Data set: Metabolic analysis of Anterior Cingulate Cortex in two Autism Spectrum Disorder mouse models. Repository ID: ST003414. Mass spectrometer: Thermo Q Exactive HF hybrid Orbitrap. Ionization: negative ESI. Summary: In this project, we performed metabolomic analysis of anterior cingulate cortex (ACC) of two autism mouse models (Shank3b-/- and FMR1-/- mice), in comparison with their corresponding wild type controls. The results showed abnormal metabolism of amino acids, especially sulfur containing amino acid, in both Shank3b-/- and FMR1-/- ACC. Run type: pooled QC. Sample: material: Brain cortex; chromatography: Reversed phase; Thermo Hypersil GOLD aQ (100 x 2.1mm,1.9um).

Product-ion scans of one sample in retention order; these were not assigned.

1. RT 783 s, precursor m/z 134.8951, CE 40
99.926,54
134.895,999

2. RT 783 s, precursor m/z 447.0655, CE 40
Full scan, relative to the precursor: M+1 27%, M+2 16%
82.908,167
140.067,154
208.978,472
225.008,999
302.281,252

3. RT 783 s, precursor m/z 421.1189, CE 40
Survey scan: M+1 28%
172.962,222
237.871,319
251.922,394
421.119,999

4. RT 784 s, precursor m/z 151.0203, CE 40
118.900,108
131.014,999
132.013,201
136.017,263
151.022,106

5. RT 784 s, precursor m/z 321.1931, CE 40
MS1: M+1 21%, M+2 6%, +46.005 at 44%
74.991,38
76.970,428
93.002,23
94.981,83
134.994,35
136.973,30
149.010,14
150.989,83
152.969,33
287.152,70
303.182,415
305.161,79
321.193,999

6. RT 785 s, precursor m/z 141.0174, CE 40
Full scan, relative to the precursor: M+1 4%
57.439,106
59.014,999
64.257,102
66.748,105
94.136,117
108.147,104

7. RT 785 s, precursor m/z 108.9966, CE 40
66.457,131
76.970,999
79.817,118
84.124,145
94.981,203
108.996,299

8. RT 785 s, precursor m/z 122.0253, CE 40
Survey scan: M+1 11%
66.035,247
94.030,999
94.861,147
122.025,754

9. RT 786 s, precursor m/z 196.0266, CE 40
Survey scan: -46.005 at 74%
65.002,313
132.014,999
133.010,602
176.021,699
177.017,263
178.016,443

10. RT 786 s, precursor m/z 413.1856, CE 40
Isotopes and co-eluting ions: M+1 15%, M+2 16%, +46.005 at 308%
62.965,47
80.970,54
111.916,53
131.088,50
154.948,264
168.963,999
186.974,74
187.070,51
413.186,103

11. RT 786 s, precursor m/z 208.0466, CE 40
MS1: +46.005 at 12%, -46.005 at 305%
53.946,225
59.014,999
95.129,185
178.911,993

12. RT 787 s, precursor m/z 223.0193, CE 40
74.991,113
89.003,101
137.017,87
155.153,79
179.013,130
223.022,999

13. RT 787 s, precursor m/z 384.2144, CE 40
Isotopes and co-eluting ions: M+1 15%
59.014,999
172.949,208
235.976,174
248.838,144

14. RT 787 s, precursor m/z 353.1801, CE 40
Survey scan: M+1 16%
80.082,43
104.076,43
183.013,434
271.922,54
327.768,52
353.180,999

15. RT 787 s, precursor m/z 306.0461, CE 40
101.105,66
130.018,159
131.014,292
174.024,880
175.021,783
243.181,61
244.029,79
262.037,128
288.035,999
302.291,120
306.045,267

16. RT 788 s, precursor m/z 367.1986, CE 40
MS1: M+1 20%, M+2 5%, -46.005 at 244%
90.886,729
142.925,908
245.981,538
302.293,999

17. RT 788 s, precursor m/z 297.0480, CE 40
70.910,41
100.867,44
116.929,73
149.010,701
197.857,52
246.785,52
264.984,286
281.016,86
297.047,999

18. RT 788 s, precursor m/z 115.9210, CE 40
99.926,392
115.921,999

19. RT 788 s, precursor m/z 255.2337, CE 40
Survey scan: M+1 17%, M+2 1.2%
255.149,9
255.202,26
255.234,999
255.299,14

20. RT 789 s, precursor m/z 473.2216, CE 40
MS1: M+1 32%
54.892,321
61.091,288
82.911,376
122.949,305
177.075,362
234.905,378
302.298,999

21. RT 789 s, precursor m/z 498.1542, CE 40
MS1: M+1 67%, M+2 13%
86.870,329
88.025,300
112.074,310
239.145,318
354.948,285
438.138,520
456.142,999

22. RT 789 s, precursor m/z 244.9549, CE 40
142.925,999
143.925,67
244.955,468

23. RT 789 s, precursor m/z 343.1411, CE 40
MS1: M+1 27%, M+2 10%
58.057,111
68.043,115
86.996,109
99.926,392
115.921,241
141.928,353
142.925,691
176.895,204
177.903,380
194.904,150
224.981,122
343.141,999

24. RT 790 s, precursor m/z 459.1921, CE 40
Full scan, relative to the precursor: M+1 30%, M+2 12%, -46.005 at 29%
154.948,999
258.194,353
259.765,341
302.282,546
341.242,372
347.188,343

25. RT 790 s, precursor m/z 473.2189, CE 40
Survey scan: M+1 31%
59.014,850
67.927,712
76.527,632
80.497,687
88.683,668
104.641,698
122.226,664
140.292,679
197.712,745
302.298,999

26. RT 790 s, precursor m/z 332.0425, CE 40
64.938,299
142.925,906
143.925,548
256.797,303
288.034,363
302.276,618
302.307,411
314.031,711
332.044,999

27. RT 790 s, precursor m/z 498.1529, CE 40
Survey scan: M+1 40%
101.132,223
300.176,238
438.133,479
456.142,999

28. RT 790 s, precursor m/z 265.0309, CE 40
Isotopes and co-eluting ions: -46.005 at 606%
59.065,38
60.041,39
67.954,43
76.047,38
78.959,48
87.913,52
131.014,250
133.010,999
142.925,110
186.971,38
221.023,227
247.020,73
265.032,294

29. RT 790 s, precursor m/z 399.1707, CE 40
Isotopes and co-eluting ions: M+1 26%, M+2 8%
154.948,999
172.958,94
381.159,34
399.170,110

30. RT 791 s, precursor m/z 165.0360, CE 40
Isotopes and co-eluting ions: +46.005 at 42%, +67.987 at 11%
118.925,281
145.030,999
149.010,758
165.038,257
